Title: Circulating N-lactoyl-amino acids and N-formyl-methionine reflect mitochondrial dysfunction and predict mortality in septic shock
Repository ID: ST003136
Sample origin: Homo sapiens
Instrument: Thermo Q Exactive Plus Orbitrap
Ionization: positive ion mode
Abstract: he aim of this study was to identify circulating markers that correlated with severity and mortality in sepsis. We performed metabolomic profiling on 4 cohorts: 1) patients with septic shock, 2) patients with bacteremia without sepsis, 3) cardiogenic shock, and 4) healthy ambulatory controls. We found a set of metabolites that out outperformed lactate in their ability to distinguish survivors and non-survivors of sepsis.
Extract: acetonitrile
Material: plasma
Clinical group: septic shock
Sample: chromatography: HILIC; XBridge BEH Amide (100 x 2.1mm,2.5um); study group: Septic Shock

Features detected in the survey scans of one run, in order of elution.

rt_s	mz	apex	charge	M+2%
325	191.982	1.4e5	-	-
326	156.042	2.1e6	-	-
326	234.928	7.3e5	-	-
326	472.785	7.0e5	-	-
326	136.994	4.9e5	-	-
326	212.956	4.8e5	-	-
326	365.087	4.6e5	-	-
326	158.021	4.5e5	-	-
326	166.951	4.3e5	-	-
326	428.796	4.0e5	-	-
326	182.058	3.8e5	-	-
326	120.966	3.6e5	-	-
326	474.784	3.2e5	-	-
326	195.977	3.2e5	-	-
326	280.046	2.9e5	-	-
326	263.002	2.8e5	-	-
326	220.942	2.7e5	-	-
326	169.961	2.2e5	-	-
326	377.087	2.1e5	-	-
326	624.750	1.9e5	-	-
326	514.873	1.7e5	-	-
326	526.772	1.7e5	-	-
326	632.761	1.5e5	-	-
328	218.943	2.0e6	-	-
328	274.852	1.8e6	-	-
328	628.803	1.7e6	1	44
328	568.783	1.7e6	1	55
328	122.925	1.0e6	-	-
328	268.982	9.8e5	-	-
328	414.897	9.3e5	-	-
328	248.993	6.8e5	-	-
328	194.905	5.9e5	-	-
328	336.872	5.8e5	-	-
328	286.949	3.9e5	-	-
328	804.672	3.9e5	-	-
328	274.910	3.8e5	-	-
328	176.882	3.8e5	-	-
328	687.727	3.3e5	-	-
328	570.762	3.2e5	-	-
328	416.895	3.2e5	-	-
328	376.807	3.0e5	-	-
328	608.718	2.8e5	-	-
328	736.714	2.7e5	-	-
328	737.709	2.7e5	-	-
328	638.737	2.4e5	-	-
328	632.782	2.4e5	-	-
328	706.695	2.4e5	-	-
328	366.923	2.4e5	-	-
328	637.740	2.3e5	-	-
328	708.694	2.3e5	-	-
328	835.687	2.2e5	-	-
328	572.780	2.1e5	-	-
328	610.717	2.1e5	-	-
328	416.855	2.0e5	-	-
328	390.859	1.9e5	-	-
328	588.751	1.7e5	-	-
328	114.893	1.6e5	-	-
328	612.809	1.6e5	-	-
328	308.850	1.6e5	-	-
328	634.761	1.5e5	-	-
328	454.832	1.5e5	-	-
328	434.849	1.5e5	-	-
328	258.981	1.5e5	-	-
328	293.019	1.4e5	-	-
328	904.644	1.4e5	-	-
328	158.040	1.4e5	-	-
328	476.763	1.2e5	-	-
328	178.865	1.2e5	-	-
329	764.737	2.0e6	1	61
329	334.874	1.8e6	-	-
329	530.827	1.6e6	1	43
329	532.845	1.5e6	1	8
329	486.837	1.3e6	-	-
329	822.779	1.3e6	1	71
329	862.714	1.2e6	1	77
329	434.867	1.1e6	-	-
329	318.879	1.1e6	-	-
329	630.823	1.0e6	1	-
329	256.982	8.6e5	-	-
329	584.815	8.4e5	-	-
329	374.809	7.9e5	-	-
329	220.902	6.8e5	-	-
329	488.836	6.5e5	-	-
329	960.692	6.5e5	1	89
329	630.782	6.1e5	-	-
329	112.896	5.9e5	-	-
329	512.874	5.4e5	-	-
329	77.927	5.3e5	-	-
329	376.825	5.3e5	-	-
329	388.861	5.2e5	-	-
329	920.756	5.2e5	-	-
329	405.953	5.0e5	-	-
329	294.880	4.7e5	-	-
329	513.054	4.6e5	-	-
329	716.747	4.1e5	-	-
329	532.806	4.0e5	-	-
329	922.755	3.9e5	-	-
329	618.770	3.9e5	1	-
329	728.802	3.8e5	-	-
329	432.851	3.6e5	-	-
